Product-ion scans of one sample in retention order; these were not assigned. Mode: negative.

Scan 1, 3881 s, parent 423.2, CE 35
195.3 22
269.1 32
278.1 29
309.1 22
327.2 42
337.2 32
345.2 22
349.7 24
351.4 26
361.9 23
365.5 23
369.3 21
377.0 100
377.8 21
379.6 69
387.2 61
388.2 22
404.5 40
405.1 40
406.2 32
407.0 24
414.6 39

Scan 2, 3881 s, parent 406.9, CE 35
197.1 2
208.2 4
217.0 2
293.1 10
311.0 100
317.1 2
342.3 2
352.4 3
360.1 8
370.6 3
388.6 15
389.3 65

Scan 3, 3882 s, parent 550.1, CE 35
201.7 16
219.9 53
221.9 5
291.1 6
411.1 4
421.8 5
434.5 7
444.1 5
454.1 100
466.4 4
473.9 12
482.3 7
486.6 8
489.3 5
504.8 6
507.0 13
511.3 7
512.3 7
514.1 67
522.5 9
524.9 6
532.0 13

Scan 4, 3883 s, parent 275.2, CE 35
257.2 100
259.2 2

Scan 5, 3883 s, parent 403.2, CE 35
143.3 13
170.0 8
199.4 9
261.2 11
271.0 6
273.3 6
276.0 6
303.5 6
305.4 7
307.1 9
309.4 7
317.3 9
335.0 6
339.3 16
341.2 14
349.3 8
357.1 63
359.3 13
365.2 9
366.2 6
385.2 100
395.0 7

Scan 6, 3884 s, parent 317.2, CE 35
271.0 3
273.2 3
299.3 100
301.3 7

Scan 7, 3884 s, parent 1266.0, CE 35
1106.1 100
1198.2 15
1219.4 54

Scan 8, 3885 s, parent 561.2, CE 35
217.0 34
253.2 20
263.3 13
296.2 13
307.1 29
314.3 21
427.6 43
433.3 26
447.4 27
471.1 51
481.2 12
492.8 13
499.1 37
500.3 38
515.2 100
517.0 75
518.1 76
525.2 21
533.8 15
542.7 19
544.2 24
552.0 60

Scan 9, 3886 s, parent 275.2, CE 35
257.2 100
259.2 3

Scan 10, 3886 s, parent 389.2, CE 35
159.0 4
191.0 5
229.2 5
233.1 8
247.1 16
275.2 5
293.0 17
293.9 4
303.3 5
309.5 3
327.3 4
330.2 3
342.5 7
343.1 12
344.1 4
345.1 11
352.2 5
353.3 17
357.5 3
359.7 3
371.2 100
373.2 6

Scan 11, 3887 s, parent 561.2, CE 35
243.8 7
305.2 36
310.1 10
396.1 18
403.0 11
404.3 9
429.3 25
445.3 10
447.1 29
468.8 22
469.6 20
471.7 9
479.5 12
497.7 8
499.5 7
515.0 100
517.1 39
518.0 20
518.7 13
525.3 13
543.3 54
561.1 28

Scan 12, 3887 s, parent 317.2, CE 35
273.2 4
281.1 3
299.3 100
301.3 4

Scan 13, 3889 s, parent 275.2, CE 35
257.2 100
259.2 3

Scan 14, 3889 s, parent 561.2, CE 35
333.4 14
358.4 50
387.4 11
400.0 9
411.3 14
417.3 18
425.1 25
429.6 24
440.6 8
448.9 8
473.4 15
488.0 10
498.7 16
502.5 9
507.3 9
515.0 100
516.9 51
524.3 7
525.2 9
526.2 7
543.6 41
552.4 35

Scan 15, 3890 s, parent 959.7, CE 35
536.9 17
786.3 15
793.7 100
801.4 46
843.9 17
853.5 19
883.4 27
915.6 37
941.0 16
959.9 12

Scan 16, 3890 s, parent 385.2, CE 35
125.1 4
151.3 3
213.4 3
242.6 14
249.1 4
273.2 5
281.0 2
288.9 5
311.3 3
316.9 3
325.4 9
339.1 15
339.8 7
341.2 23
349.4 15
350.6 4
353.0 2
357.4 3
367.2 100

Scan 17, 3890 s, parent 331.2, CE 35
234.9 8
269.1 3
285.0 5
287.1 4
295.2 12
297.2 4
313.2 100

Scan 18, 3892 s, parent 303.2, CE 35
241.2 2
285.2 100

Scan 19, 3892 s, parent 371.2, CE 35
199.2 3
309.3 2
311.0 4
325.2 6
327.1 5
327.9 2
335.3 3
337.4 4
339.3 4
343.3 2
353.3 100
355.4 4
362.1 6

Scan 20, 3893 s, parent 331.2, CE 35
235.0 10
269.4 3
285.2 4
287.0 4
295.3 19
297.3 3
311.0 3
313.3 100

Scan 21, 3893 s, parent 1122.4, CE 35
907.4 23
1040.0 20
1064.6 26
1099.1 18
1104.6 100

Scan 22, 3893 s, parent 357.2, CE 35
229.1 2
243.4 3
271.4 2
285.4 2
295.2 2
311.1 16
313.1 7
315.3 2
321.2 6
322.1 3
323.3 6
339.3 100
340.1 5
341.3 11

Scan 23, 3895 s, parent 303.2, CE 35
241.1 2
267.3 2
285.2 100

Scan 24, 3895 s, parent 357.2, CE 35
243.0 4
257.3 4
259.2 3
261.1 2
267.1 3
285.4 4
294.4 2
299.4 2
311.1 9
313.1 7
323.2 8
339.3 100
340.1 5
341.3 14

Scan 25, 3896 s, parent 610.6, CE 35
290.2 19
326.7 13
353.1 14
424.5 25
456.9 12
499.2 20
514.2 47
515.4 15
517.9 18
541.6 15
542.4 17
546.3 14
564.2 68
566.1 53
566.9 30
568.1 26
574.1 33
589.0 28
591.9 100
592.5 28
596.2 23
601.9 26

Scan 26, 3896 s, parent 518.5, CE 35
272.2 22
345.2 21
357.0 8
402.9 14
420.5 12
422.1 20
428.1 12
446.3 45
453.4 21
459.3 26
463.8 14
472.2 46
473.2 32
474.2 69
475.1 37
480.1 25
482.0 66
483.3 100
486.4 8
489.8 18
500.1 31
501.3 42

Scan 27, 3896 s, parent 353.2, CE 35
223.2 3
241.3 4
259.2 4
281.3 2
283.3 2
285.1 2
309.2 7
310.0 2
316.2 4
317.1 5
325.3 5
335.3 100
337.3 14

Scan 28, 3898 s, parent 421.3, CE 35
265.1 9
301.2 14
318.1 9
325.4 17
339.4 29
341.3 8
343.4 15
348.0 13
357.4 81
361.6 10
365.1 7
374.6 12
375.3 57
376.2 12
377.2 19
385.5 12
386.3 47
390.7 8
392.9 7
403.4 100
405.2 12
411.6 11

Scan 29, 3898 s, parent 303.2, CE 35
259.1 4
285.2 100
287.4 3

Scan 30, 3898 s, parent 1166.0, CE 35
688.7 16
806.3 7
848.1 8
906.3 8
1006.0 100
1146.7 5
1148.3 13

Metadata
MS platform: LTQ-FT (Thermo Fisher Scientific)
This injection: blank injection
Study: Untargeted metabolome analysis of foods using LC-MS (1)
